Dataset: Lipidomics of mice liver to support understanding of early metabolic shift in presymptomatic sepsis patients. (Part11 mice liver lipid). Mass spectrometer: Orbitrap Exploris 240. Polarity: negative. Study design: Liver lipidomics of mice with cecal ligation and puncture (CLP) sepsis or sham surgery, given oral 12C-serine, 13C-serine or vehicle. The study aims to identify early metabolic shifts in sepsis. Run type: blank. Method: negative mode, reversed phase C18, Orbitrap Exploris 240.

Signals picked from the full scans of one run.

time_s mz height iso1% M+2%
365 491.359 4.4e4 - -
365 845.147 2.8e4 - -
366 441.892 4.2e4 - -
366 530.867 3.9e4 - -
366 391.887 3.1e4 - -
367 293.179 2.8e4 - -
367 582.880 4.1e4 - -
367 836.778 3.2e4 - -
367 227.492 2.8e4 - -
368 871.183 4.9e4 - -
368 436.816 4.2e4 - -
368 790.781 3.9e4 - -
368 919.185 3.8e4 - -
368 980.080 3.8e4 - -
368 243.947 3.1e4 - -
368 388.875 3.0e4 - -
368 842.794 2.9e4 - -
369 976.133 4.9e4 77 -
369 894.206 4.2e4 - -
369 992.050 4.1e4 79 -
369 582.819 3.9e4 - -
369 1015.166 3.9e4 - -
369 625.802 3.0e4 - -
369 232.922 2.7e4 - -
369 544.839 2.6e4 - -
369 994.049 7.5e4 73 67
369 981.078 5.5e4 69 -
369 1016.166 4.7e4 68 -
369 998.162 3.8e4 75 -
369 240.059 3.5e4 - -
369 220.845 3.2e4 - -
369 476.852 3.1e4 - -
369 299.919 2.9e4 - -
369 622.789 2.7e4 - -
370 970.099 5.2e4 - -
370 960.154 4.9e4 55 -
370 991.186 4.4e4 57 -
370 979.080 3.8e4 - -
370 362.939 3.5e4 - -
370 241.057 3.3e4 - -
370 297.004 2.7e4 - -
370 328.903 2.7e4 - -
371 572.850 3.3e4 - -
371 248.849 2.6e4 - -
371 962.069 4.4e4 - -
371 640.835 3.4e4 - -
371 444.881 2.6e4 - -
372 424.843 2.8e4 - -
373 312.858 3.4e4 - -
373 587.836 2.8e4 - -
373 427.858 2.7e4 - -
375 273.827 2.8e4 - -
377 808.037 4.2e4 - -
377 260.932 2.6e4 - -
377 810.034 4.0e4 - -
377 818.066 3.2e4 76 -
377 802.140 3.2e4 - -
377 683.172 2.9e4 - -
378 719.149 6.5e4 - -
378 720.150 5.2e4 - -
378 798.165 4.9e4 - -
378 820.063 4.0e4 - -
378 811.035 3.3e4 64 -
378 253.960 2.8e4 - -
378 452.844 2.7e4 - -
378 746.168 2.6e4 - -
379 593.122 8.4e4 55 48
379 753.541 6.3e4 46 -
379 721.146 5.7e4 53 29
379 797.165 5.5e4 - -
379 774.747 3.0e4 - -
379 690.843 2.7e4 - -
381 300.013 2.6e4 - -
381 234.761 3.7e4 - -
381 638.772 2.9e4 - -
383 650.802 3.2e4 - -
383 310.859 3.1e4 - -
383 684.826 3.0e4 - -
383 619.787 2.9e4 - -
383 246.965 2.7e4 - -
384 221.889 6.6e4 - -
384 541.839 2.7e4 - -
384 328.904 2.7e4 - -
385 526.849 3.0e4 - -
386 508.815 3.5e4 - -
386 306.858 3.3e4 - -
387 322.905 2.7e4 - -
387 618.785 3.9e4 - -
387 780.761 3.7e4 - -
387 222.811 2.8e4 - -
389 230.843 5.8e4 - -
389 381.859 2.7e4 - -
389 616.839 4.2e4 - -
389 557.816 3.0e4 - -
389 231.871 2.7e4 - -
390 239.949 8.6e4 - -
390 200.859 3.5e4 - -
390 205.988 3.4e4 - -
390 260.983 3.1e4 - -
390 217.850 2.8e4 - -
391 809.037 8.7e4 - -
391 339.916 4.9e4 - -
391 280.825 4.3e4 - -
391 349.944 3.7e4 - -
391 420.842 3.0e4 - -
391 656.807 2.9e4 - -
391 829.095 4.0e4 - -
391 352.854 3.9e4 - -
391 227.894 2.8e4 - -
392 809.537 3.2e4 - -
392 225.002 2.9e4 - -
392 344.884 2.8e4 - -
392 329.085 2.8e4 - -
392 391.887 2.6e4 - -
392 201.071 7.7e4 - -
392 870.503 5.5e4 - -
392 830.093 4.0e4 - -
392 418.071 3.7e4 - -
392 388.874 3.2e4 - -
392 526.848 3.1e4 - -
392 758.765 3.0e4 - -
392 650.794 2.9e4 - -
392 318.851 2.7e4 - -
393 739.539 4.9e4 - -
393 639.127 4.7e4 - -
393 938.491 4.5e4 - -
393 718.791 4.2e4 - -
393 576.239 4.0e4 - -
393 572.789 3.3e4 - -
393 482.869 2.8e4 - -
394 828.094 6.8e4 - -
394 391.031 4.0e4 - -
394 823.062 4.0e4 - -
394 563.262 5.1e4 - -
394 557.227 4.1e4 - -
394 616.224 3.9e4 - -
394 212.947 3.4e4 - -
394 590.834 3.4e4 - -
394 366.911 3.2e4 - -
394 619.786 3.0e4 - -
395 271.921 4.0e4 - -
395 500.845 3.2e4 - -
395 227.495 3.0e4 - -
395 440.909 2.9e4 - -
396 306.937 8.2e4 - -
396 598.373 5.4e4 - -
396 578.236 4.8e4 - -
396 565.257 3.1e4 - -
396 300.003 3.0e4 - -
397 752.813 2.6e4 - -
398 390.873 4.7e4 - -
398 348.984 2.6e4 - -
399 252.927 4.0e4 - -
399 260.983 3.2e4 - -
399 208.936 2.8e4 - -
399 758.767 2.7e4 - -
399 200.859 2.7e4 - -
399 535.289 2.6e4 - -
400 344.885 3.4e4 - -
400 780.760 2.9e4 - -
401 362.934 4.1e4 - -
403 582.818 4.8e4 - -
403 548.852 2.6e4 - -
403 519.850 2.7e4 - -
404 503.140 3.1e4 - -
405 328.881 3.1e4 - -
405 227.796 3.2e4 - -
405 347.020 2.6e4 - -
406 219.863 3.3e4 - -
406 200.859 2.9e4 - -
406 352.854 2.8e4 - -
406 227.894 2.7e4 - -
407 452.845 2.9e4 - -
407 684.826 2.8e4 - -
407 656.808 3.8e4 - -
407 718.784 3.4e4 - -
407 291.200 2.9e4 - -
407 622.789 2.8e4 - -
408 222.028 3.0e4 - -
409 562.817 3.4e4 - -
409 253.960 3.1e4 - -
409 346.881 2.8e4 - -
409 790.781 3.2e4 - -
411 336.931 2.9e4 - -
413 690.779 3.1e4 - -
415 702.809 3.7e4 - -
415 452.862 3.6e4 - -
416 625.802 2.9e4 - -
417 312.858 3.1e4 - -
417 216.937 2.8e4 - -
418 912.595 3.7e4 - -
418 790.783 3.1e4 - -
418 414.882 2.9e4 - -
418 535.289 2.7e4 - -
419 619.786 3.0e4 - -
419 501.859 2.6e4 - -
420 590.834 3.3e4 - -
420 391.031 3.1e4 - -
421 582.819 3.9e4 - -
421 608.192 3.8e4 - -
